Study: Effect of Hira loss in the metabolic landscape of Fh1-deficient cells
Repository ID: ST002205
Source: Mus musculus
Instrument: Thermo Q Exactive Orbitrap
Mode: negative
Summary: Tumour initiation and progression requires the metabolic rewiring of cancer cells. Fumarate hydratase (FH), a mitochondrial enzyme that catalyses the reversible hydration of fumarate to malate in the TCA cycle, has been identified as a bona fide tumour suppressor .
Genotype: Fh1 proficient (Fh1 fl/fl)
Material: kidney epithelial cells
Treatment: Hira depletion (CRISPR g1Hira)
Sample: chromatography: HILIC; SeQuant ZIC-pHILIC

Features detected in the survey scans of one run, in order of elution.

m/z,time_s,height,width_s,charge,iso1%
106.041,471,1.5e5,10,-,-
382.487,471,1.2e5,7,-,-
83.025,471,1.2e5,5,-,-
129.020,472,6.7e5,38,-,-
144.030,472,3.6e5,31,-,-
112.999,472,2.2e5,36,-,-
187.098,472,2.0e5,53,-,-
96.974,472,1.5e5,8,-,-
219.060,472,1.1e5,10,-,-
165.009,473,6.8e5,24,-,-
145.051,473,5.1e5,48,-,-
184.086,473,3.6e5,32,-,-
135.057,473,2.3e5,30,-,-
133.056,473,2.1e5,20,-,-
158.046,473,2.1e5,35,-,-
166.009,473,1.4e5,16,-,-
134.049,473,1.3e5,17,-,-
376.119,473,1.1e5,13,-,-
106.923,473,1.1e5,16,-,-
133.059,473,1.1e5,23,-,-
411.984,473,9.4e4,15,-,-
144.067,475,8.1e5,37,-,-
169.029,475,5.9e5,22,-,-
164.012,475,4.1e5,23,-,-
143.048,475,2.9e5,42,-,-
168.031,475,1.6e5,26,-,-
128.031,475,1.6e5,14,-,-
211.109,475,1.4e5,23,-,-
121.033,475,1.4e5,17,-,-
462.990,475,1.1e5,14,-,-
139.093,475,9.8e4,15,-,-
115.004,476,1.2e6,26,1,5
167.006,476,2.3e5,24,-,-
133.048,476,2.1e5,8,-,-
156.031,476,1.8e5,36,-,-
128.041,476,1.6e5,20,-,-
108.920,476,1.2e5,19,-,-
75.009,477,1.2e6,7,-,-
72.943,477,7.0e5,20,-,-
70.946,477,6.7e5,20,-,-
197.973,477,5.0e5,16,-,-
171.026,477,1.8e5,26,-,-
153.031,477,1.7e5,31,-,-
123.949,477,1.7e5,8,-,-
74.940,477,1.6e5,24,-,-
154.051,477,1.4e5,22,-,-
152.117,477,1.2e5,10,-,-
177.041,477,9.8e4,15,-,-
140.976,478,9.8e5,16,-,-
197.093,478,7.6e5,31,-,-
89.970,478,4.0e5,20,-,-
144.970,478,3.2e5,16,-,-
125.947,478,2.1e5,16,-,-
96.973,478,1.7e5,13,-,-
330.482,478,1.6e5,5,-,-
286.881,478,1.4e5,23,-,-
355.985,478,1.3e5,8,-,-
288.878,478,1.1e5,6,-,-
176.057,478,1.1e5,24,-,-
132.030,479,4.2e5,35,-,-
218.104,479,4.0e5,35,-,-
206.083,479,3.6e5,39,-,-
112.986,479,3.1e5,32,-,-
142.051,480,1.2e6,34,1,9
144.067,480,8.9e5,14,1,9
159.030,480,3.1e5,39,-,-
190.072,480,1.8e5,26,-,-
185.059,480,1.1e5,6,-,-
179.047,480,1.0e5,29,-,-
130.051,481,1.2e6,52,-,-
232.925,481,1.1e6,5,-,-
288.910,481,1.0e6,5,-,-
312.909,481,9.3e5,6,1,30
162.041,481,7.5e5,8,-,-
175.073,481,7.4e5,6,-,-
196.075,481,7.2e5,12,-,-
174.947,481,6.8e5,3,-,-
284.050,481,6.6e5,6,-,-
164.039,481,6.2e5,5,-,-
132.947,481,5.6e5,3,-,-
170.083,481,5.2e5,57,-,-
140.036,481,4.9e5,50,-,-
332.917,481,3.8e5,3,-,-
214.049,481,3.7e5,3,-,-
304.016,481,2.9e5,6,-,-
311.913,481,2.8e5,3,-,-
172.062,481,2.8e5,56,-,-
181.062,481,2.8e5,42,-,-
306.014,481,2.8e5,7,-,-
292.073,481,2.2e5,10,-,-
336.899,481,1.9e5,5,-,-
154.948,481,1.8e5,6,-,-
160.028,481,1.7e5,3,-,-
195.078,481,1.5e5,43,-,-
174.077,481,1.5e5,35,-,-
170.046,481,1.4e5,41,-,-
241.095,481,1.4e5,7,-,-
202.084,481,1.3e5,5,-,-
242.081,481,1.0e5,6,-,-
211.002,483,1.2e6,7,-,-
247.041,483,1.2e6,7,-,-
287.053,483,1.1e6,7,1,10
417.181,483,1.0e6,6,1,20
209.935,483,9.1e5,5,-,-
171.067,483,6.4e5,66,-,-
293.177,483,6.3e5,14,1,16
181.029,483,6.1e5,9,-,-
290.089,483,5.6e5,6,-,-
178.051,483,4.5e5,34,-,-
362.104,483,4.5e5,5,-,-
135.895,483,4.3e5,8,-,-
220.049,483,3.9e5,6,-,-
211.932,483,3.5e5,5,-,-
111.020,483,3.5e5,12,-,-
363.024,483,3.5e5,6,-,-
185.082,483,3.3e5,99,-,-
152.872,483,3.1e5,7,-,-
329.153,483,3.1e5,5,-,-
287.912,483,3.0e5,5,-,-
259.130,483,2.9e5,6,-,-
164.036,483,2.7e5,87,-,-
239.004,483,2.7e5,6,-,-
238.128,483,2.6e5,12,-,-
215.093,483,2.5e5,17,-,-
232.094,483,2.5e5,5,-,-
457.147,483,2.3e5,6,-,-
198.078,483,2.3e5,53,-,-
212.929,483,2.3e5,5,-,-
268.902,483,2.0e5,3,-,-
130.957,483,1.9e5,6,-,-
191.056,483,1.9e5,6,-,-
515.105,483,1.7e5,3,-,-
210.078,483,1.6e5,7,-,-
239.112,483,1.6e5,43,-,-
154.869,483,1.6e5,5,-,-
188.093,483,1.6e5,14,-,-
168.067,483,1.4e5,72,-,-
125.036,483,1.4e5,9,-,-
175.061,483,1.3e5,12,-,-
128.072,483,1.3e5,14,-,-
459.143,483,1.3e5,5,-,-
307.167,483,1.2e5,35,-,-
252.066,483,1.2e5,6,-,-
75.009,484,1.3e6,24,-,-
136.892,484,9.3e5,8,-,-
129.056,484,7.7e5,94,-,-
255.234,484,7.6e5,103,-,-
170.834,484,7.4e5,20,-,-
139.052,484,5.4e5,80,-,-
152.036,484,5.1e5,60,-,-
159.066,484,4.7e5,49,-,-
371.137,484,4.6e5,6,-,-
172.830,484,4.2e5,24,-,-
156.067,484,4.1e5,68,-,-
136.863,484,3.9e5,16,-,-
311.114,484,3.3e5,15,-,-
233.078,484,2.9e5,14,-,-
226.109,484,2.8e5,17,-,-
282.099,484,2.7e5,58,-,-
205.072,484,2.3e5,10,-,-
171.103,484,2.1e5,46,-,-
239.093,484,2.1e5,17,-,-
163.062,484,2.1e5,42,-,-
113.061,484,1.9e5,29,-,-
174.829,484,1.8e5,12,-,-
199.098,484,1.7e5,7,-,-
261.056,484,1.7e5,7,-,-
399.132,484,1.5e5,5,-,-
137.892,484,1.4e5,9,-,-
330.131,484,1.3e5,7,-,-
186.078,484,1.2e5,27,-,-
172.098,484,1.2e5,26,-,-
99.022,484,1.2e5,6,-,-
262.996,484,1.1e5,6,-,-
158.054,484,1.1e5,14,-,-
126.020,484,1.0e5,10,-,-
136.041,484,1.0e5,10,-,-
244.091,484,9.9e4,14,-,-
138.020,485,9.4e5,289,-,-
116.072,485,8.3e5,85,-,-
154.037,485,7.1e5,8,-,-
164.072,485,7.1e5,59,-,-
171.832,485,6.4e5,9,-,-
168.837,485,4.7e5,25,-,-
325.095,485,4.6e5,6,-,-
110.025,485,3.0e5,126,-,-
124.040,485,2.8e5,103,-,-
197.808,485,2.5e5,8,-,-
195.811,485,1.9e5,7,-,-
112.041,485,1.8e5,21,-,-
114.020,485,1.7e5,70,-,-
173.829,485,1.6e5,8,-,-
123.020,485,1.5e5,17,-,-
151.052,485,1.4e5,9,-,-
127.026,485,1.3e5,7,-,-
85.004,485,1.2e5,76,-,-
126.056,485,1.0e5,21,-,-
141.067,485,9.4e4,30,-,-
169.834,486,1.1e6,9,-,-
167.837,486,8.9e5,10,-,-
